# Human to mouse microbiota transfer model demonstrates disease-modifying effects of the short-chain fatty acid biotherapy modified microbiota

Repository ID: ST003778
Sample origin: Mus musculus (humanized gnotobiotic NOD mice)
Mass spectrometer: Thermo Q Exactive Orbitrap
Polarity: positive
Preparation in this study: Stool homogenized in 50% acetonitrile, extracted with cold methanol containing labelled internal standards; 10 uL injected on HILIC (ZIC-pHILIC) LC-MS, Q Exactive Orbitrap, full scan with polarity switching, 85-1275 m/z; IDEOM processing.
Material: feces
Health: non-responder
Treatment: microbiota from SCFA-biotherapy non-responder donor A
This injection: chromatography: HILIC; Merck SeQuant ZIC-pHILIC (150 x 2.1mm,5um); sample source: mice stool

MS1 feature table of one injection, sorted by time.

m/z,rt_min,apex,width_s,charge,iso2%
416.2467,4.57,1.7e6,27,-,-
377.2901,4.57,1.6e6,26,-,-
466.3198,4.57,1.2e6,21,-,-
404.1721,4.57,1.1e6,9,-,-
430.3166,4.59,2.8e6,14,1,-
432.1657,4.59,2.1e6,24,-,-
386.2540,4.59,1.9e6,52,-,-
442.2449,4.60,2.2e6,53,-,-
418.2613,4.60,1.8e6,9,-,-
379.3061,4.60,1.4e6,22,-,-
366.2034,4.60,1.2e6,10,-,-
368.2177,4.60,1.1e6,14,-,-
480.2408,4.60,1.1e6,10,-,-
425.2167,4.60,1.1e6,5,-,-
381.1186,4.60,1.0e6,8,-,-
300.2024,4.60,1.0e6,7,-,-
393.2272,4.62,2.9e6,60,-,-
375.2160,4.62,2.5e6,60,-,-
338.1240,4.62,2.0e6,7,-,-
375.2743,4.62,1.7e6,39,-,-
339.1935,4.62,1.7e6,22,-,-
434.1821,4.62,1.7e6,14,-,-
445.3002,4.62,1.5e6,43,-,-
429.2686,4.62,1.5e6,43,-,-
398.2297,4.62,1.1e6,14,-,-
444.2949,4.63,3.0e6,23,-,-
255.0869,4.63,1.8e6,6,-,-
352.1758,4.63,1.8e6,5,-,-
394.1501,4.63,1.2e6,5,-,-
378.1550,4.63,1.1e6,12,-,-
450.1762,4.65,2.9e6,8,1,-
402.2855,4.65,2.7e6,7,-,-
428.3008,4.65,2.6e6,10,1,-
302.2080,4.65,1.8e6,13,-,-
408.2400,4.65,1.4e6,43,-,-
510.3280,4.66,1.9e6,8,-,-
639.3243,4.68,5.3e6,7,-,-
436.2699,4.68,5.1e6,6,1,-
450.2977,4.68,3.2e6,4,-,-
448.2822,4.68,3.0e6,18,-,-
411.2380,4.68,2.8e6,27,-,-
466.2919,4.68,2.5e6,5,-,-
622.3168,4.68,2.2e6,46,1,-
412.2394,4.68,2.0e6,52,-,-
547.3089,4.68,2.0e6,6,-,-
484.3027,4.68,1.8e6,5,-,-
369.2272,4.68,1.6e6,37,-,-
373.2440,4.68,1.6e6,5,-,-
571.3080,4.68,1.5e6,8,-,-
400.2704,4.68,1.5e6,6,-,-
511.2577,4.68,1.4e6,6,-,-
349.2589,4.68,1.2e6,8,-,-
482.2575,4.68,1.2e6,10,-,-
584.3662,4.68,1.1e6,5,-,-
686.3387,4.68,1.1e6,13,-,-
434.2567,4.69,4.4e6,5,-,-
432.2411,4.69,3.9e6,17,-,-
446.2755,4.69,3.2e6,6,-,-
545.2907,4.69,2.0e6,7,-,-
458.2756,4.69,1.8e6,5,-,-
423.2744,4.69,1.5e6,5,-,-
496.3045,4.69,1.4e6,6,-,-
404.2091,4.69,1.3e6,5,-,-
378.2485,4.69,1.3e6,9,-,-
329.2320,4.69,1.3e6,14,-,-
292.2130,4.69,1.3e6,10,-,-
539.3455,4.69,1.3e6,8,-,-
425.1926,4.69,1.2e6,9,-,-
338.1728,4.69,1.2e6,7,-,-
355.2646,4.69,1.2e6,12,-,-
613.3601,4.69,1.1e6,5,-,-
347.2431,4.71,2.2e6,7,-,-
587.3434,4.71,1.3e6,30,-,-
650.3372,4.71,1.2e6,11,-,-
426.2501,4.78,1.9e6,23,-,-
471.3473,4.84,1.8e6,11,-,-
624.4481,4.84,1.4e6,10,-,-
350.2080,4.86,2.1e6,10,-,-
385.2176,4.86,1.5e6,27,-,-
307.2033,4.86,1.4e6,9,-,-
423.3626,4.86,1.4e6,10,-,-
343.1875,4.86,1.0e6,17,-,-
457.3681,4.88,3.5e6,11,-,-
586.3420,4.88,3.2e6,34,-,-
305.1871,4.88,3.0e6,11,-,-
407.2799,4.88,1.9e6,13,-,-
455.3521,4.88,1.3e6,11,-,-
388.1874,4.88,1.3e6,13,-,-
387.2593,4.88,1.1e6,13,-,-
459.3825,4.88,1.1e6,10,-,-
380.2183,4.88,1.1e6,11,-,-
621.3136,4.89,5.1e6,47,-,-
364.1890,4.89,2.7e6,15,-,-
373.2756,4.89,2.6e6,9,-,-
477.2719,4.89,2.3e6,11,-,-
316.2242,4.89,2.2e6,13,-,-
232.0974,4.89,2.2e6,35,-,-
391.2863,4.89,1.9e6,12,-,-
194.1183,4.89,1.5e6,10,-,-
324.2175,4.89,1.3e6,13,-,-
360.1403,4.89,1.3e6,14,-,-
265.1553,4.91,4.4e6,12,-,-
444.2599,4.91,3.4e6,17,-,-
355.2640,4.91,2.0e6,12,-,-
373.1996,4.91,1.9e6,18,-,-
299.1615,4.91,1.3e6,26,-,-
319.1666,4.91,1.2e6,20,-,-
297.1279,4.91,1.1e6,6,-,-
318.1827,4.91,1.1e6,10,-,-
431.2810,4.91,1.0e6,9,-,-
447.1782,4.91,1.0e6,13,-,-
327.2175,4.92,3.2e6,10,-,-
364.2701,4.92,2.1e6,23,-,-
366.2033,4.92,2.0e6,12,-,-
403.2547,4.92,1.8e6,9,-,-
338.1727,4.92,1.6e6,9,-,-
410.2239,4.92,1.5e6,15,-,-
367.2109,4.92,1.5e6,14,-,-
520.2796,4.92,1.4e6,24,-,-
406.1987,4.92,1.4e6,11,-,-
376.1876,4.92,1.3e6,9,-,-
429.2474,4.92,1.2e6,7,-,-
372.2390,4.92,1.2e6,13,-,-
349.2595,4.92,1.2e6,7,-,-
348.1944,4.92,1.1e6,8,-,-
354.2037,4.92,1.0e6,9,-,-
302.2087,4.94,3.5e6,11,-,-
402.2858,4.94,2.6e6,6,-,-
345.2283,4.94,2.3e6,9,-,-
325.2011,4.94,2.1e6,14,-,-
360.2382,4.94,1.9e6,10,-,-
289.1781,4.94,1.4e6,12,-,-
307.1666,4.94,1.4e6,14,-,-
362.1723,4.94,1.4e6,9,-,-
400.2696,4.94,1.3e6,9,-,-
379.1868,4.94,1.3e6,43,-,-
471.2240,4.94,1.2e6,10,-,-
384.2385,4.94,1.1e6,9,-,-
516.3034,4.94,1.1e6,26,-,-
351.1925,4.94,1.1e6,10,-,-
324.1929,4.94,1.1e6,12,-,-
291.1961,4.95,4.2e6,8,-,-
434.2572,4.95,3.6e6,8,1,-
359.2288,4.95,3.1e6,14,-,-
446.2768,4.95,3.0e6,10,-,-
402.2500,4.95,2.5e6,10,-,-
350.1737,4.95,2.5e6,10,-,-
325.1764,4.95,2.3e6,15,-,-
347.2436,4.95,2.3e6,8,-,-
545.2921,4.95,2.2e6,9,-,-
496.3053,4.95,2.0e6,7,-,-
466.2918,4.95,1.9e6,6,-,-
400.2334,4.95,1.7e6,9,-,-
404.2648,4.95,1.6e6,37,-,-
407.1828,4.95,1.5e6,12,-,-
307.1899,4.95,1.5e6,9,-,-
433.2442,4.95,1.4e6,9,-,-
321.1822,4.95,1.3e6,18,-,-
239.1647,4.95,1.3e6,12,-,-
309.1817,4.95,1.3e6,21,-,-
452.2399,4.95,1.2e6,6,-,-
458.2753,4.95,1.2e6,5,-,-
349.2007,4.95,1.2e6,38,-,-
437.1935,4.95,1.2e6,5,-,-
427.2321,4.95,1.2e6,15,-,-
361.1766,4.95,1.2e6,15,-,-
137.0965,4.95,1.2e6,12,-,-
404.1731,4.95,1.1e6,20,-,-
482.2575,4.95,1.1e6,11,-,-
420.2595,4.95,1.1e6,12,-,-
342.2033,4.95,1.1e6,9,-,-
388.2336,4.95,1.1e6,11,-,-
333.1572,4.95,1.1e6,5,-,-
416.2246,4.95,1.0e6,16,-,-
332.1825,4.97,3.7e6,9,1,55
332.2193,4.97,2.5e6,10,-,-
425.1923,4.97,2.4e6,21,-,-
378.2493,4.97,2.4e6,10,-,-
328.2236,4.97,2.3e6,11,-,-
336.1930,4.97,2.3e6,13,-,-
292.2128,4.97,2.2e6,10,-,-
271.1663,4.97,2.0e6,9,-,-
424.2072,4.97,1.8e6,12,-,-
434.1822,4.97,1.6e6,32,-,-
518.2605,4.97,1.4e6,21,-,-
445.2655,4.97,1.4e6,12,-,-
376.2321,4.97,1.3e6,6,-,-
425.2409,4.97,1.3e6,8,-,-
507.2826,4.97,1.3e6,21,-,-
237.1490,4.97,1.3e6,19,-,-
283.1659,4.97,1.2e6,99,-,-
349.1759,4.97,1.1e6,15,-,-
322.1779,4.97,1.0e6,20,-,-
391.2106,4.98,4.2e6,16,-,-
467.2506,4.98,2.3e6,10,-,-
326.1735,4.98,2.2e6,16,-,-
535.2764,4.98,2.2e6,7,-,-
347.1610,4.98,1.9e6,15,-,-
484.3029,4.98,1.8e6,5,-,-
251.1648,4.98,1.6e6,18,-,-
